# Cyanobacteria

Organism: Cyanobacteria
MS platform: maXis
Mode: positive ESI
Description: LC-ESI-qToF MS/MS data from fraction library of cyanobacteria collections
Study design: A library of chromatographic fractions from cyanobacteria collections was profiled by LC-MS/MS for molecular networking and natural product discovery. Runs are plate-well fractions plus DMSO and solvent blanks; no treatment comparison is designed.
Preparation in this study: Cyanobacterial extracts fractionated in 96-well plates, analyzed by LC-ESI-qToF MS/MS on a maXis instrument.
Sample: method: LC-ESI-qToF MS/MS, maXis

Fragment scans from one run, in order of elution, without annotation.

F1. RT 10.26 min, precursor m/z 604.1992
Product m/z | 488.1135 | 489.1588 | 490.1066 | 490.1606 | 491.1552 | 492.1490 | 572.4283 | 601.4428 | 602.4777 | 604.1963
Abund | 0.24 | 1.00 | 0.17 | 0.38 | 0.56 | 0.29 | 0.15 | 0.20 | 0.28 | 0.99

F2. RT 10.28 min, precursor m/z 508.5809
Product m/z | 152.0280 | 199.0442 | 221.1924 | 256.2994 | 278.8514 | 437.2242 | 493.5540 | 497.3150 | 499.3453 | 508.5797
Abund | 0.07 | 0.08 | 0.07 | 0.13 | 0.07 | 0.11 | 0.06 | 0.06 | 0.07 | 1.00

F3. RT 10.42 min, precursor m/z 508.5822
Product m/z | 127.1449 | 146.0248 | 184.8871 | 212.0422 | 226.9558 | 257.2585 | 306.8946 | 371.1698 | 493.7750 | 508.5801
Abund | 0.04 | 0.05 | 0.04 | 0.04 | 0.13 | 0.04 | 0.09 | 0.09 | 0.05 | 1.00

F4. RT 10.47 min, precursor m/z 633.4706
Product m/z | 158.9635 | 226.9507 | 294.9433 | 362.9274 | 430.9151 | 488.3429 | 615.0475 | 630.3970 | 631.4563 | 633.4669
Abund | 0.18 | 0.40 | 0.08 | 0.22 | 0.37 | 0.16 | 0.09 | 0.09 | 0.12 | 1.00

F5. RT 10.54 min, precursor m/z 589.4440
Product m/z | 142.9395 | 184.8865 | 221.1163 | 226.9546 | 264.2634 | 462.2160 | 555.3813 | 570.5153 | 587.4427 | 589.4429
Abund | 0.11 | 0.10 | 0.08 | 0.05 | 0.06 | 0.05 | 0.05 | 0.07 | 0.09 | 1.00

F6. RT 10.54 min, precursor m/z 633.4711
Product m/z | 158.9618 | 175.0996 | 211.0003 | 226.9513 | 294.9302 | 340.2162 | 362.9240 | 430.9140 | 631.4501 | 633.4662
Abund | 0.11 | 0.08 | 0.07 | 0.32 | 0.13 | 0.08 | 0.30 | 0.13 | 0.12 | 1.00

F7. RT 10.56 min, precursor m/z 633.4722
Product m/z | 142.9365 | 158.9616 | 226.9510 | 362.9250 | 430.9119 | 488.3416 | 515.6962 | 596.2936 | 631.4434 | 633.4684
Abund | 0.07 | 0.19 | 0.24 | 0.15 | 0.25 | 0.06 | 0.06 | 0.08 | 0.09 | 1.00

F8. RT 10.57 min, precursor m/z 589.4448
Product m/z | 164.9196 | 201.0766 | 280.2589 | 320.8833 | 330.2646 | 524.3005 | 534.6027 | 587.4274 | 587.5490 | 589.4435
Abund | 0.11 | 0.08 | 0.06 | 0.07 | 0.07 | 0.07 | 0.06 | 0.14 | 0.09 | 1.00

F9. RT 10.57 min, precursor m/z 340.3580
Product m/z | 130.1584 | 132.9892 | 138.0325 | 212.2074 | 215.0815 | 295.2199 | 338.1268 | 338.2146 | 338.3414 | 340.3562
Abund | 0.07 | 0.05 | 0.05 | 0.06 | 0.06 | 0.06 | 0.08 | 0.05 | 0.10 | 1.00

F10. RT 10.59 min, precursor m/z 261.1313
Product m/z | 45.9566 | 113.0569 | 123.1177 | 124.0824 | 178.9855 | 190.9434 | 199.9577 | 259.0771 | 259.1044 | 261.1302
Abund | 0.04 | 0.03 | 0.05 | 0.04 | 0.06 | 0.04 | 0.04 | 0.05 | 0.04 | 1.00

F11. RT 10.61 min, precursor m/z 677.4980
Product m/z | 129.9903 | 236.1415 | 237.0813 | 263.1269 | 265.9626 | 341.3693 | 611.4932 | 674.5287 | 675.4320 | 677.4941
Abund | 0.06 | 0.12 | 0.07 | 0.10 | 0.07 | 0.06 | 0.08 | 0.08 | 0.07 | 1.00

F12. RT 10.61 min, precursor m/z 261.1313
Product m/z | 125.8822 | 135.1228 | 151.1139 | 247.9249 | 248.1317 | 259.0237 | 259.0805 | 259.1518 | 259.2319 | 261.1298
Abund | 0.06 | 0.06 | 0.08 | 0.06 | 0.06 | 0.06 | 0.05 | 0.05 | 0.07 | 1.00
